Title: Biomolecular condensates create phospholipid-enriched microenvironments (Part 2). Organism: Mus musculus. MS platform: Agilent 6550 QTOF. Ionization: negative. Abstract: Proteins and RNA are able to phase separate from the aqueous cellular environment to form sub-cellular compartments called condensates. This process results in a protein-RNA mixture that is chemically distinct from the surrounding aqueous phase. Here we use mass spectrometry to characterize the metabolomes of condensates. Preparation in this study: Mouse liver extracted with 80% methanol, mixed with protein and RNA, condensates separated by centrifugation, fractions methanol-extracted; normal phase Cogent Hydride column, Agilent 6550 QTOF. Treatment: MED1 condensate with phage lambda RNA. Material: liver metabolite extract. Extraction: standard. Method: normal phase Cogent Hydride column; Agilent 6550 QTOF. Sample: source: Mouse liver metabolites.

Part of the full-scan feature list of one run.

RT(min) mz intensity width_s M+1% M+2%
0.75 352.858 8.5e4 12 - -
0.75 194.989 7.6e4 19 - -
0.75 171.139 6.9e4 14 - -
0.75 405.022 6.7e4 14 - -
0.75 220.989 5.4e4 20 - -
0.75 244.988 5.3e4 18 - -
0.77 305.100 1.3e6 14 12 3
0.77 292.946 7.6e5 14 17 13
0.77 262.069 7.4e5 14 11 -
0.77 233.925 6.2e5 15 - -
0.77 391.008 2.6e5 15 - -
0.77 117.929 1.4e5 16 - -
0.77 258.921 1.1e5 14 - -
0.77 431.088 9.6e4 15 32 -
0.77 173.958 6.0e4 14 - -
0.77 416.088 5.8e4 13 - -
0.77 159.066 5.7e4 14 - -
0.79 291.084 6.9e6 15 10 2
0.79 329.039 2.4e5 14 14 -
0.79 290.099 1.6e5 14 - -
0.79 39.004 7.8e4 16 - -
0.79 267.081 7.8e4 5 - -
0.79 114.934 5.5e4 15 - -
0.79 88.004 5.0e4 16 - -
0.79 361.997 4.9e4 16 - -
0.80 259.083 2.5e5 5 27 -
0.80 222.093 1.8e5 5 - -
0.80 236.109 1.5e5 5 - -
0.80 221.086 9.8e4 5 - -
0.80 228.010 9.7e4 5 - -
0.80 199.998 8.5e4 5 - -
0.80 261.099 8.5e4 4 - -
0.80 207.995 8.0e4 5 - -
0.80 229.101 6.9e4 5 - -
0.80 260.088 6.8e4 4 - -
0.82 248.081 1.3e5 5 - -
0.84 321.044 8.2e5 5 17 -
0.84 498.931 5.4e5 7 9 4
0.84 351.221 1.1e5 6 - -
0.84 365.237 7.0e4 5 - -
0.84 100.946 6.8e4 5 - -
0.84 363.016 5.1e4 5 - -
0.85 298.945 2.1e7 9 6 5
0.85 265.149 1.2e7 5 13 4
0.85 465.305 2.9e6 5 30 8
0.85 293.180 2.3e6 6 15 5
0.85 309.175 1.9e6 5 16 -
0.85 435.958 1.1e6 6 10 9
0.85 353.202 8.7e5 5 18 5
0.85 337.205 5.0e5 6 19 -
0.85 279.164 3.7e5 5 16 -
0.85 489.277 3.6e5 8 30 -
0.85 280.953 3.5e5 8 - -
0.85 321.211 3.4e5 5 18 -
0.85 381.232 2.5e5 5 22 -
0.85 417.210 2.5e5 6 28 -
0.85 421.227 2.4e5 6 23 -
0.85 212.003 1.8e5 5 - -
0.85 307.195 1.7e5 5 - -
0.85 98.949 1.7e5 6 - -
0.85 349.003 1.7e5 6 21 -
0.85 323.189 1.5e5 6 - -
0.85 333.008 1.5e5 6 23 20
0.85 519.278 1.5e5 4 34 -
0.85 481.299 1.2e5 5 - -
0.85 425.258 1.1e5 6 - -
0.85 421.942 1.1e5 7 - -
0.85 483.313 1.0e5 5 - -
0.85 535.273 9.7e4 6 33 -
0.85 187.007 8.7e4 5 - -
0.85 172.992 7.9e4 6 - -
0.85 528.223 6.5e4 7 - -
0.85 367.220 6.3e4 5 - -
0.85 395.248 5.7e4 5 - -
0.85 497.295 5.6e4 5 - -
0.85 201.023 5.5e4 5 - -
0.87 311.170 7.1e6 7 18 4
0.87 325.185 6.0e6 7 18 5
0.87 339.201 3.3e6 6 19 5
0.87 297.154 2.2e6 8 16 -
0.87 397.227 3.1e5 7 18 -
0.87 134.895 1.6e5 7 - -
0.87 631.290 9.9e4 10 36 -
0.87 188.984 9.6e4 23 - -
0.87 425.109 8.9e4 8 34 -
0.87 365.073 7.8e4 6 - -
0.87 439.122 6.4e4 7 - -
0.87 562.958 5.9e4 9 - -
0.87 331.191 5.5e4 6 - -
0.87 317.176 5.3e4 5 - -
0.87 451.953 5.1e4 8 - -
0.87 518.970 5.1e4 7 - -
0.87 480.959 4.9e4 8 - -
0.89 557.238 2.2e5 10 24 -
0.89 603.259 1.7e5 11 32 11
0.89 617.275 1.6e5 11 34 -
0.89 411.094 1.1e5 10 31 -
0.89 216.967 7.8e4 10 - -
0.89 757.395 5.8e4 10 46 -
0.89 585.270 4.9e4 9 - -
